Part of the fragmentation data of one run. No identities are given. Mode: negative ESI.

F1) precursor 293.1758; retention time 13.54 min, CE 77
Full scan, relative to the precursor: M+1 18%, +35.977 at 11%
25-100%	220.1474, 221.1547, 236.1055

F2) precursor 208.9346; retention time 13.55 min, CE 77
25-100%	59.9486, 76.5189, 95.2307, 158.4327, 171.7576

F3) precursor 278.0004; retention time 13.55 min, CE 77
25-100%	52.6673, 59.7187, 60.7006, 63.5485, 72.0438, 73.7390, 200.9746, 270.0005

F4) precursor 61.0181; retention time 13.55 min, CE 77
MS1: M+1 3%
25-100%	61.0181

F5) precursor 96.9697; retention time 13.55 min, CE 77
25-100%	78.9591, 79.9574

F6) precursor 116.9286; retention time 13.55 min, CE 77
25-100%	99.9260, 116.9286
5-25%	73.0297
0-5%	109.8500

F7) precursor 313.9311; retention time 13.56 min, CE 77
25-100%	61.9884
5-25%	59.2689, 209.9609, 212.0729

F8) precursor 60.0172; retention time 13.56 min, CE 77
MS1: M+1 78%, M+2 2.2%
25-100%	60.0173

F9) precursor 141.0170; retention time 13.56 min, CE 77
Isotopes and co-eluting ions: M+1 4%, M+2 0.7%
25-100%	59.0139

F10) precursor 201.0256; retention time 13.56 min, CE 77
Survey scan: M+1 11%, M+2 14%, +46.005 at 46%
25-100%	59.0139
0-5%	61.7763, 95.5790, 101.7891

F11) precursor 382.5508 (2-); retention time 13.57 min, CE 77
25-100%	87.0532, 104.5853, 122.8552, 134.0474, 224.6710, 694.7773

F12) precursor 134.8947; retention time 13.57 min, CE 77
25-100%	134.8948
5-25%	99.9259
0-5%	110.1502

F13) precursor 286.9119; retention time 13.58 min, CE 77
25-100%	54.7956, 65.4678, 227.5432, 232.9252
5-25%	56.5769, 80.1104

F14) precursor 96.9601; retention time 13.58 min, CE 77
25-100%	78.9592, 96.9603
5-25%	79.9575

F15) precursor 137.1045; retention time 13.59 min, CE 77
25-100%	99.9259, 137.1047
5-25%	48.0033, 77.0241, 80.8895

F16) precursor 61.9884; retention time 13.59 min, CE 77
25-100%	61.9884
5-25%	45.9935

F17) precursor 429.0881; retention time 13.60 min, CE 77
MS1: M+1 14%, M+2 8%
25-100%	66.9227, 105.0359, 128.0361, 143.0460, 304.0652

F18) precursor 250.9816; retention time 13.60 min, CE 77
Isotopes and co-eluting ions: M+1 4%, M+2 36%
25-100%	64.9667, 175.1920, 194.1562, 212.2339

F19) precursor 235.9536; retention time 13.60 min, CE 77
25-100%	51.7667, 59.0140, 64.2103, 76.2367, 102.5647, 169.1996, 184.2182

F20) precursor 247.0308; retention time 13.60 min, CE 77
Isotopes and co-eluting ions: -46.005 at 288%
25-100%	51.3217, 77.0110, 120.6602, 124.0193, 199.5933, 236.8995

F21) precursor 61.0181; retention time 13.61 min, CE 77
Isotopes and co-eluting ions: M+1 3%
25-100%	61.0181

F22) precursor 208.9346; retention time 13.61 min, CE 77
25-100%	48.8932, 49.3555, 52.1288, 64.2677, 67.2806, 68.4086, 69.9064, 70.1403

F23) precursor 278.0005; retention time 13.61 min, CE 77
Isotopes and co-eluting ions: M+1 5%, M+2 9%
25-100%	50.2999, 53.2520, 54.4717, 57.4078, 84.4012, 102.4522, 153.8283, 267.7029

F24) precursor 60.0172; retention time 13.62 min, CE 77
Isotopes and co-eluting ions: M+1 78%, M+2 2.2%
25-100%	60.0173

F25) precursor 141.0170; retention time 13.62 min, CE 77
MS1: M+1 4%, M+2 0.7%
25-100%	59.0139

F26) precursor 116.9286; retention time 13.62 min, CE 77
25-100%	99.9260, 116.9287
5-25%	73.0296

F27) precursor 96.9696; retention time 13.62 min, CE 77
25-100%	78.9591, 79.9574, 96.9697

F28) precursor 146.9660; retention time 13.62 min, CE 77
25-100%	61.9884
0-5%	43.0276, 50.9257, 129.0198

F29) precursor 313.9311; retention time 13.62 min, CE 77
25-100%	61.9884
5-25%	54.1576, 71.5872, 78.4598, 139.1974, 143.7749, 157.4958, 159.1589, 179.1139, 224.4117

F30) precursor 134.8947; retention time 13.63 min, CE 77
25-100%	134.8948
5-25%	99.9260
0-5%	116.4936

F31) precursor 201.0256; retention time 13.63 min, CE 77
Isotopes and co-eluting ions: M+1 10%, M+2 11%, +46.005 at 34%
25-100%	59.0139
5-25%	86.6790
0-5%	45.9515, 55.5616, 70.1788, 102.2010, 125.2613

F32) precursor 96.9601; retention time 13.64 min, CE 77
25-100%	78.9592, 96.9604
5-25%	79.9574
0-5%	76.9703

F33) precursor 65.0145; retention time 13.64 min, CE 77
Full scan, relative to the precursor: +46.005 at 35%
25-100%	65.0146

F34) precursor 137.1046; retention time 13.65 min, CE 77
25-100%	99.9260, 137.1045
5-25%	94.9802, 135.1389

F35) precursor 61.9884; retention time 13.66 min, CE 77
25-100%	61.9884
5-25%	45.9935

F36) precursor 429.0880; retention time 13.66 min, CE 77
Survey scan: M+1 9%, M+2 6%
25-100%	128.0357, 143.0469, 175.0185, 272.0878, 286.0535
5-25%	116.0613, 190.1569, 303.8181

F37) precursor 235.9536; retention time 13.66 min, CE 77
25-100%	53.6951, 58.6739, 59.0139, 80.0880, 123.4257

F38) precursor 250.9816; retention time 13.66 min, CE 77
25-100%	50.7920, 52.0890, 53.7803, 116.7231, 134.3687, 192.7867

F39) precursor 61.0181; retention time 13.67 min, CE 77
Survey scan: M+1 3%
25-100%	61.0181

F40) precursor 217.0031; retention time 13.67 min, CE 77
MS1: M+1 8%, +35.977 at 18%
25-100%	59.0139, 174.9923
5-25%	94.8657, 96.9606, 217.0036

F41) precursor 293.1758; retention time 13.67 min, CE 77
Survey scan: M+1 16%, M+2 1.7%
25-100%	220.1470, 221.1545, 236.1063
5-25%	60.0295, 105.0751, 192.1143

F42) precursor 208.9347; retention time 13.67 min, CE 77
25-100%	50.5484, 52.5790, 59.7128, 74.7526, 74.7768, 80.3130, 102.3631, 177.0570

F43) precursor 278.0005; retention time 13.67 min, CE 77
25-100%	56.4448, 67.6228, 83.9601, 100.5903, 188.0808

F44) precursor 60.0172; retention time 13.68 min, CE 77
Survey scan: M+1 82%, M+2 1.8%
25-100%	60.0173

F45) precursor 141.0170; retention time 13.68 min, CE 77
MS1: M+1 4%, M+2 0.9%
25-100%	59.0139

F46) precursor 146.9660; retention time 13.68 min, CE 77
25-100%	61.9884
0-5%	40.6139, 45.9935, 72.7467, 84.8196, 127.8051, 129.0195

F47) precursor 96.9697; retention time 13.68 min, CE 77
25-100%	78.9591, 96.9697
5-25%	79.9575

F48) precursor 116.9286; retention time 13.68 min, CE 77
25-100%	99.9259, 116.9287
5-25%	73.0295
0-5%	55.0658, 70.8984

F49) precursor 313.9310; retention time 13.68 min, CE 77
25-100%	61.9884
5-25%	122.9639, 200.0138, 219.0053

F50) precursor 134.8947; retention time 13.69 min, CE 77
25-100%	134.8948
5-25%	99.9258
0-5%	88.8880

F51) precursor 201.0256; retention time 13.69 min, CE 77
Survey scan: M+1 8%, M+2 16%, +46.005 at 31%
25-100%	59.0139
5-25%	157.0352, 201.0260
0-5%	88.8861, 124.9452

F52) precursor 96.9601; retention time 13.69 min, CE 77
25-100%	78.9592, 96.9605
5-25%	79.9575
0-5%	43.9335, 47.9150, 85.1035

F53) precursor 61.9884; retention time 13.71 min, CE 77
25-100%	61.9884
5-25%	45.9935

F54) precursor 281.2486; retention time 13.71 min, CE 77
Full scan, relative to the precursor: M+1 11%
25-100%	281.2484

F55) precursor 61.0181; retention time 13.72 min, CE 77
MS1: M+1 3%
25-100%	61.0181

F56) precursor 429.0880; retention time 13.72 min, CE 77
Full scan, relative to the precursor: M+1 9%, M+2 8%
25-100%	128.0353, 143.0471, 254.0793
5-25%	87.0102, 160.0078, 197.0564, 210.0886, 304.0589, 316.9141, 373.8000

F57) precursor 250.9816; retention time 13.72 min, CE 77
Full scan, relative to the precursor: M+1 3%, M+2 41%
25-100%	52.1381, 55.1085, 56.0182, 66.3126, 69.5550, 85.3963, 106.0669, 180.5215, 232.6638

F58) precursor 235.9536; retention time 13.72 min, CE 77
25-100%	59.0140, 63.8516, 83.3263, 93.9088

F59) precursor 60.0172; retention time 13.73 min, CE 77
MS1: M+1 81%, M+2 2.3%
25-100%	60.0173

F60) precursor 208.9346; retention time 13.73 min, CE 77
25-100%	83.9329, 86.9972, 119.0708, 168.0017

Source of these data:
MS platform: Thermo Orbitrap Exploris 240
Run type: pooled QC
Run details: material: Bacterial cells
Study: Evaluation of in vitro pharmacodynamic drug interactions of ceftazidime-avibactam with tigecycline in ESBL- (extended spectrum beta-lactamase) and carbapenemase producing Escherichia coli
